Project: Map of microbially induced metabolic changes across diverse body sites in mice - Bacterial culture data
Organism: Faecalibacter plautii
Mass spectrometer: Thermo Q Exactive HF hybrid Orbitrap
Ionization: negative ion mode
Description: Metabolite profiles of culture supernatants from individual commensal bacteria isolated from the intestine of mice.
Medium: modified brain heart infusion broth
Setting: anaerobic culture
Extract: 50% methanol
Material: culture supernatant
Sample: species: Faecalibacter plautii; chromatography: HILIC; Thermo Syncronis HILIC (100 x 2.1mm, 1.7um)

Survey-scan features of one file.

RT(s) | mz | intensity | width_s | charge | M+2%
414 | 366.873 | 6.7e4 | 7 | - | -
414 | 432.863 | 5.8e4 | 6 | - | -
414 | 286.176 | 5.4e4 | 9 | 1 | -
414 | 388.062 | 4.8e4 | 12 | - | -
414 | 157.870 | 4.1e4 | 4 | - | -
414 | 434.860 | 3.7e4 | 7 | - | -
414 | 382.847 | 3.1e4 | 7 | - | -
414 | 229.155 | 2.8e4 | 12 | - | -
414 | 102.937 | 2.2e4 | 7 | - | -
414 | 390.059 | 2.0e4 | 16 | - | -
414 | 506.795 | 1.5e4 | 5 | - | -
414 | 508.793 | 1.4e4 | 6 | - | -
414 | 302.161 | 1.3e4 | 3 | - | -
414 | 587.242 | 1.2e4 | 8 | - | -
414 | 148.952 | 1.1e4 | 8 | - | -
414 | 374.831 | 1.1e4 | 7 | - | -
414 | 270.878 | 1.1e4 | 7 | - | -
414 | 222.996 | 1.1e4 | 4 | - | -
415 | 254.904 | 1.1e5 | 10 | - | -
415 | 256.901 | 3.6e4 | 10 | - | -
415 | 448.837 | 3.5e4 | 6 | - | -
415 | 500.850 | 3.5e4 | 5 | - | -
415 | 316.873 | 3.1e4 | 8 | - | -
415 | 516.824 | 2.4e4 | 5 | - | -
415 | 502.847 | 2.4e4 | 5 | - | -
415 | 450.834 | 2.1e4 | 7 | - | -
415 | 456.049 | 2.1e4 | 7 | - | -
415 | 92.920 | 1.8e4 | 19 | - | -
415 | 406.853 | 1.4e4 | 7 | - | -
415 | 568.837 | 1.4e4 | 5 | - | -
415 | 514.268 | 1.4e4 | 4 | - | -
415 | 584.811 | 1.3e4 | 6 | - | -
415 | 324.019 | 1.2e4 | 9 | - | -
415 | 250.883 | 1.1e4 | 10 | - | -
415 | 112.963 | 1.0e5 | 5 | - | -
415 | 180.066 | 3.0e4 | 5 | - | -
415 | 392.876 | 3.0e4 | 7 | - | -
415 | 384.860 | 3.0e4 | 7 | - | -
415 | 112.978 | 2.0e4 | 6 | - | -
415 | 512.876 | 1.9e4 | 5 | - | -
415 | 518.821 | 1.7e4 | 5 | - | -
415 | 459.994 | 1.5e4 | 9 | - | -
415 | 112.665 | 1.3e4 | 13 | - | -
415 | 595.968 | 1.2e4 | 4 | - | -
415 | 527.981 | 1.2e4 | 8 | - | -
415 | 113.307 | 1.2e4 | 6 | - | -
415 | 469.949 | 1.1e4 | 5 | - | -
416 | 442.892 | 1.1e5 | 7 | 1 | 38
416 | 113.008 | 1.0e5 | 3 | - | -
416 | 596.268 | 1.0e5 | 7 | 1 | -
416 | 390.879 | 9.6e4 | 7 | - | -
416 | 458.866 | 6.7e4 | 6 | - | -
416 | 526.853 | 3.7e4 | 7 | - | -
416 | 664.255 | 3.5e4 | 5 | 1 | -
416 | 578.866 | 2.9e4 | 6 | - | -
416 | 460.863 | 2.6e4 | 7 | - | -
416 | 338.865 | 2.2e4 | 7 | - | -
416 | 102.976 | 1.7e4 | 5 | - | -
416 | 112.975 | 1.5e4 | 8 | - | -
416 | 350.022 | 1.4e4 | 9 | - | -
416 | 354.163 | 1.4e4 | 8 | - | -
416 | 528.850 | 1.3e4 | 10 | - | -
416 | 392.007 | 1.3e4 | 10 | - | -
416 | 401.911 | 1.2e4 | 15 | - | -
417 | 334.048 | 8.3e4 | 6 | 1 | -
417 | 510.879 | 5.0e4 | 7 | - | -
417 | 199.077 | 4.7e4 | 8 | - | -
417 | 361.105 | 4.2e4 | 9 | - | -
417 | 159.869 | 2.8e4 | 5 | - | -
417 | 594.840 | 2.2e4 | 7 | - | -
417 | 214.048 | 1.6e4 | 12 | - | -
417 | 254.161 | 1.6e4 | 5 | - | -
417 | 112.975 | 1.6e4 | 3 | - | -
417 | 474.840 | 1.6e4 | 6 | - | -
417 | 303.971 | 1.5e4 | 11 | - | -
417 | 485.996 | 1.5e4 | 8 | - | -
417 | 732.242 | 1.4e4 | 7 | - | -
417 | 274.021 | 1.1e4 | 9 | - | -
417 | 527.213 | 1.1e4 | 9 | - | -
417 | 612.241 | 1.1e4 | 6 | - | -
417 | 113.008 | 9.0e4 | 4 | - | -
417 | 196.946 | 8.8e4 | 22 | - | -
417 | 402.035 | 5.6e4 | 6 | - | -
417 | 130.957 | 5.4e4 | 33 | - | -
417 | 344.003 | 4.0e4 | 7 | - | -
417 | 470.022 | 4.0e4 | 6 | - | -
417 | 411.991 | 3.8e4 | 5 | - | -
417 | 328.114 | 3.2e4 | 5 | - | -
417 | 479.978 | 2.6e4 | 6 | - | -
417 | 538.010 | 2.3e4 | 5 | - | -
417 | 169.069 | 2.3e4 | 23 | - | -
417 | 112.976 | 2.2e4 | 4 | - | -
417 | 292.985 | 2.0e4 | 18 | - | -
417 | 299.918 | 2.0e4 | 33 | - | -
417 | 112.994 | 1.4e4 | 7 | - | -
417 | 368.032 | 1.4e4 | 11 | - | -
417 | 216.134 | 1.3e4 | 7 | - | -
417 | 295.126 | 1.2e4 | 12 | - | -
417 | 429.092 | 1.2e4 | 5 | - | -
417 | 196.022 | 1.1e4 | 23 | - | -
